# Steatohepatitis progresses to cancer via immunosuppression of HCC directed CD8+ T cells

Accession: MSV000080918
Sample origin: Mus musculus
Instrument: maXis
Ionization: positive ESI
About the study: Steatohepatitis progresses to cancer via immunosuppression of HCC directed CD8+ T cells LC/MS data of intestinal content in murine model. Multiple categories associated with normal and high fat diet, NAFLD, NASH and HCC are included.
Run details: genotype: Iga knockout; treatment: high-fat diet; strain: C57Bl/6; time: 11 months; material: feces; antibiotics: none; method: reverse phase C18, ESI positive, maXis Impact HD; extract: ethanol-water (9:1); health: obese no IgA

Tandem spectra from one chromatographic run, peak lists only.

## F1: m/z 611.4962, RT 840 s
>50%:
609.4854 611.4991
15-50%:
263.1640
<15%:
111.0995 117.0741 119.0836 131.0089 137.1263 213.1643 217.1176 223.1329 241.0779 249.1402 265.2557 268.2962 277.2118 302.2217 316.2878 325.2182 357.2217 374.2288 390.0305 491.4892 494.4696 569.4770 573.2092 608.4578 608.5056

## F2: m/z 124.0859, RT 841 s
>50%:
124.0860
<15%:
123.0910 123.9612 124.0403

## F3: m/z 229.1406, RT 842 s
>50%:
229.1412
<15%:
119.9752 146.0717 148.9796 149.0714 163.9663 181.9775 186.9844 210.9046 212.1270

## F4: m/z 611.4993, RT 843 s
>50%:
609.4846 611.4998
<15%:
133.1036 161.0926 163.1210 223.1299 224.1380 234.1160 238.2208 243.1668 257.1948 263.2405 296.3598 303.2346 314.2772 323.3314 354.3126 376.3318 425.3873 447.9043 493.4855 570.4452 576.1003 590.6183 608.4983 608.5559 608.6294 609.5452

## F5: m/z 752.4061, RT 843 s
>50%:
709.3774 711.3771
15-50%:
710.3833
<15%:
361.2738 390.2747 505.1942 631.4280 653.3215 654.3233 693.3493 694.3538 695.3488 696.3474 710.2949 712.3768 713.3852 750.4044 750.5354

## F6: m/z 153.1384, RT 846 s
>50%:
153.1372
<15%:
112.0880

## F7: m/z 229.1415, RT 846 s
>50%:
229.1409
<15%:
119.9731 133.0783 142.9913 149.0300 163.9678 181.9784 186.9821 189.1094 190.1041 193.1966 211.1319

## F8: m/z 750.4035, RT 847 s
>50%:
709.3795
15-50%:
710.3832 711.3754
<15%:
120.9643 164.0064 219.0900 361.2739 362.2784 387.2860 606.4915 609.5266 693.3496 694.3470 695.3513 703.4708 704.4699 712.3793 713.3884 746.5095 747.5096 750.4048

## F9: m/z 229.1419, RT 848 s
>50%:
229.1402
<15%:
114.9839 119.9759 145.9560 146.9525 160.0399 186.9842 189.1118

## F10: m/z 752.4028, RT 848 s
>50%:
709.3784 711.3793
15-50%:
710.3828 712.3802
<15%:
331.1472 361.2753 390.2749 609.5264 693.3473 694.3573 695.3455 713.3790 750.4085 750.5411

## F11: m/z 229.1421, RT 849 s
>50%:
229.1431
<15%:
90.9736 119.9769 133.9911 148.0873 163.9669 186.9774 189.1128 204.9932

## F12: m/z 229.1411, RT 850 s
>50%:
229.1434
<15%:
90.9740 129.9682 145.9255 163.9681 184.8842 190.0551 211.1238 215.1641

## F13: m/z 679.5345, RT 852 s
>50%:
679.5429
<15%:
109.0973 145.0995 148.1218 252.2652 268.2545 292.2983 293.3062 311.2599 333.2602 349.2775 378.2544 395.3628 525.3527 538.4844 555.5062 578.8522 591.4728 608.4672 609.5019 631.4047 633.4648 641.5536 649.8770 676.5421 677.4236 677.4926 677.5853

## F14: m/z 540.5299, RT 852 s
>50%:
540.5309
15-50%:
284.2950 522.5278 523.5328 538.5210
<15%:
95.0836 106.0616 135.1206 140.1476 199.8927 225.2173 254.2821 257.2671 264.2681 265.2698 266.2897 283.2870 285.2305 300.2940 301.2839 302.3122 306.8956 494.1909 520.5046 524.5253 536.5019 537.4870 538.3141

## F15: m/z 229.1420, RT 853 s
>50%:
229.1382
<15%:
101.9654 117.9589 119.9806 123.1186 130.0688 131.9680 146.9560 163.9624 181.9823 189.1136 211.1301

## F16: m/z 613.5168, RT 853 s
>50%:
611.4988 613.5128
15-50%:
610.4814
<15%:
97.1001 99.1211 125.1324 131.0854 137.1283 182.1165 187.1380 215.1787 223.1315 247.8260 283.2831 307.2738 323.7026 331.2830 332.1760 443.2502 471.3724 472.3758 475.4319 499.4165 610.5261 611.0657 611.3138 611.3978 611.8844

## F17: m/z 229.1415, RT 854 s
>50%:
229.1408
<15%:
119.9734 129.0444 142.9847 145.9646 148.0844 159.9641 184.8855 186.0995 188.9679 211.1256

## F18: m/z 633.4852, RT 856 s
>50%:
633.4811
15-50%:
631.4698 631.5298
<15%:
107.0862 131.0079 219.1420 242.1091 245.2201 257.2258 275.2286 277.2202 282.1476 310.3101 311.2888 324.2018 327.2247 337.2809 459.3867 471.2299 471.3957 518.4393 531.4512 562.5065 569.4886 570.5001 630.5176 630.5533 631.1362

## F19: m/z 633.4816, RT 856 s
>50%:
633.4827
15-50%:
630.5153 631.4711 631.5242
<15%:
90.0889 97.0955 100.0791 110.1077 120.0889 190.1292 241.1095 298.1488 324.1960 328.2462 328.8390 363.1774 386.3554 419.3503 562.5191 563.5026 565.4618 570.0107 613.5070 617.5685 629.5118 631.0690 631.3549 631.4285

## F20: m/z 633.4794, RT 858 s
>50%:
633.4821
15-50%:
631.5215
<15%:
241.1141 251.2473 256.1376 264.2693 272.2278 294.3483 323.2570 324.2129 349.2983 364.2458 386.7497 392.3868 425.3033 432.3669 562.5070 563.3951 566.4469 574.5123 615.5254 616.5441 625.6447 630.5089 631.3372 631.3947 631.4649 631.6257

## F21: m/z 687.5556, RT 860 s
>50%:
687.5518
15-50%:
685.5386
<15%:
90.0530 224.9970 249.9716 281.1346 283.2813 291.2050 328.2581 363.9209 383.1539 461.3760 535.3970 553.3531 587.4578 621.0643 633.5157 637.4919 648.4873 667.4520 667.4960 667.7700 682.9094 683.5536 684.4998 684.5525 685.4096 685.4686

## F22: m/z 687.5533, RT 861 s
>50%:
687.5488
15-50%:
685.5361
<15%:
97.0753 101.0704 123.1114 133.0871 183.0475 215.0308 223.1264 334.2195 361.2831 374.2656 482.1566 487.4103 545.4049 592.5614 614.5062 633.4961 646.3577 650.4783 667.4451 667.6689 668.1353 676.5906 684.2385 684.4240 684.5489 685.4388

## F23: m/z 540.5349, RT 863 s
>50%:
540.5301
15-50%:
282.2801 300.2892
<15%:
134.0931 241.2138 249.2500 263.2244 266.2817 267.2834 270.2459 282.2382 283.2977 284.2886 301.2945 302.2934 384.6648 424.3307 473.4424 493.4140 496.2937 503.4739 506.5200 520.5052 537.2527 537.3325 537.5027 538.2591 538.5176

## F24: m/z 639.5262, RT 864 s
>50%:
639.5279
15-50%:
501.4511 637.5129
<15%:
90.0567 101.0673 162.1372 217.0763 239.1810 266.2866 268.2941 330.2651 422.3338 457.1510 491.4609 534.3215 547.5162 551.4810 575.5195 605.5344 619.5240 621.5290 622.5095 624.5545 636.4000 636.5074 636.5465 637.3246 637.4440

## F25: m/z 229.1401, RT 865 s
>50%:
229.1421
<15%:
120.0693 181.9739 185.8791

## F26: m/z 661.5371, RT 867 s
>50%:
661.5345
15-50%:
658.5441 659.4938
<15%:
81.0262 109.1035 117.0856 147.1171 247.8400 263.1641 264.1638 348.7519 350.2228 351.2273 373.3023 389.2456 421.3676 422.3746 438.7932 461.3886 469.9140 506.3494 524.3450 545.5287 591.4724 591.5214 644.5673 657.5388 659.5571

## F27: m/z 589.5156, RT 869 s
>50%:
587.4977 589.5175
<15%:
95.0821 111.0792 121.1013 157.1208 185.0276 191.1861 202.1666 229.1918 263.1583 266.2865 289.2574 349.3243 351.3457 399.3309 419.3905 447.3811 448.3801 474.4159 487.4115 529.4774 543.4543 571.5163 572.5190 575.5630 586.4909 587.3987

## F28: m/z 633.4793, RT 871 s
>50%:
633.4806
<15%:
149.1248 174.0622 186.9780 203.0550 225.8363 227.0766 227.1053 247.1547 253.0693 255.1379 267.1361 284.1357 295.1627 309.2777 324.2071 326.2257 398.2563 506.4136 507.4230 565.4444 566.4568 569.5106 605.4450 630.5129 631.4228 631.4664 631.5346

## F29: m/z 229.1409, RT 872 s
>50%:
229.1428
<15%:
110.0940 121.9706 125.0684 143.9849 162.8728 185.1195 187.0867 213.1142

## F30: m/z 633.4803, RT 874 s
>50%:
633.4786
<15%:
116.9934 149.0997 177.1292 226.9509 227.0998 241.1212 255.1322 267.1337 267.2462 268.1410 309.1924 324.2009 326.2154 327.2242 349.2017 374.2855 405.1806 416.3734 441.2039 488.1442 618.6115 629.4902 630.5148 631.2786 631.4748 631.5281 631.8843

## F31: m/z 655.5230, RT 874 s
>50%:
655.5231
15-50%:
653.5063
<15%:
117.0650 131.0905 175.1135 201.1091 203.0467 233.2394 257.1924 287.1628 295.1582 301.2900 313.2057 346.4176 347.2595 387.3879 415.3652 547.5170 591.4720 604.6302 618.5594 619.3612 619.3986 652.2138 652.3922 652.5495 653.3593 653.6094

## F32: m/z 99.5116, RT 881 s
>50%:
88.0035 97.0091
15-50%:
74.9349 76.9371 78.9937 87.9767 98.0068
<15%:
76.9173 89.0014

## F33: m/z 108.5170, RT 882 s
>50%:
87.0036 98.0133
15-50%:
96.0082 107.0166
<15%:
77.9957 89.0083 97.9430 98.9408 105.0111 106.0144

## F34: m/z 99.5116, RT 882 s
>50%:
97.0083
15-50%:
88.0025 98.0083
<15%:
78.9880 83.9952 84.9397 84.9908 87.0007 89.0024 96.0095

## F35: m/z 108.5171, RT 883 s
>50%:
87.0030 98.0127
15-50%:
77.9984 96.0094
<15%:
81.9330 82.9961 86.0078 87.1010 87.9982 90.9448 94.0375 97.9508 99.9447 101.0198 105.0170 106.0146 107.0166

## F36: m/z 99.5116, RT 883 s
>50%:
88.0033 97.0087
15-50%:
87.0022 88.9993 96.0085 98.0074
<15%:
77.9986 78.9983 88.0235 88.0738 90.9468 92.9467 93.8681 96.0948

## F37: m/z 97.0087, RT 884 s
>50%:
87.0035
<15%:
97.0084

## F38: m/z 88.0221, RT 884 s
>50%:
85.0053

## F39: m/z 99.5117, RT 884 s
>50%:
88.0027 96.0082 97.0094
15-50%:
87.0045 89.0003 98.0104
<15%:
74.9368 77.9973 79.0158 79.9928 80.0190 90.9482

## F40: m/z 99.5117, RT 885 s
>50%:
87.0031 88.0039 97.0094
15-50%:
89.0007 96.0071 98.0078
<15%:
77.9965 79.0143 85.9425 90.9462 97.9927

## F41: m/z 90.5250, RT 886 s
>50%:
87.0029
15-50%:
88.0033 88.0239
<15%:
77.9969 79.0170

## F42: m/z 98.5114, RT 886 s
>50%:
87.0031 96.0093 97.0098
15-50%:
88.0046
<15%:
82.9954 89.0018 92.9500

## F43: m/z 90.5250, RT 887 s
>50%:
87.0023
15-50%:
88.0028 88.0211
<15%:
75.9447 77.9953 78.9990 79.0165 86.0317

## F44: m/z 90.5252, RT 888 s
>50%:
87.0027
15-50%:
88.0023 88.0219
<15%:
77.0135 78.9961 79.0202 86.0158 87.0287

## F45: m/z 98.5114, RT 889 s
>50%:
87.0023 96.0076
15-50%:
77.9961 97.0074
<15%:
88.0237 95.0291

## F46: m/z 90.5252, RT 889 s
>50%:
87.0036
15-50%:
88.0241
<15%:
77.9974 88.0047 89.0034

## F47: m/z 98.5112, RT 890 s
>50%:
87.0036 96.0075
15-50%:
77.9995 88.0020 95.0129 97.0104
<15%:
74.9364 84.0104 86.0039 86.9826 90.9451

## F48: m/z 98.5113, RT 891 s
>50%:
87.0025 96.0091
15-50%:
97.0094
<15%:
86.0055 88.0017 91.0106 95.0101

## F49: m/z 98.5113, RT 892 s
>50%:
87.0028 96.0087
<15%:
74.9488 76.9989 77.9951 79.9920 82.9941 86.0050 88.0051 90.9255 90.9459 95.0118 97.0106

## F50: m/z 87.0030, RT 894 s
>50%:
84.0145
<15%:
75.0076 87.0015

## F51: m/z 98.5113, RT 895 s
>50%:
87.0031 96.0086
<15%:
77.9969 86.0060 88.0034 90.9462 95.0123
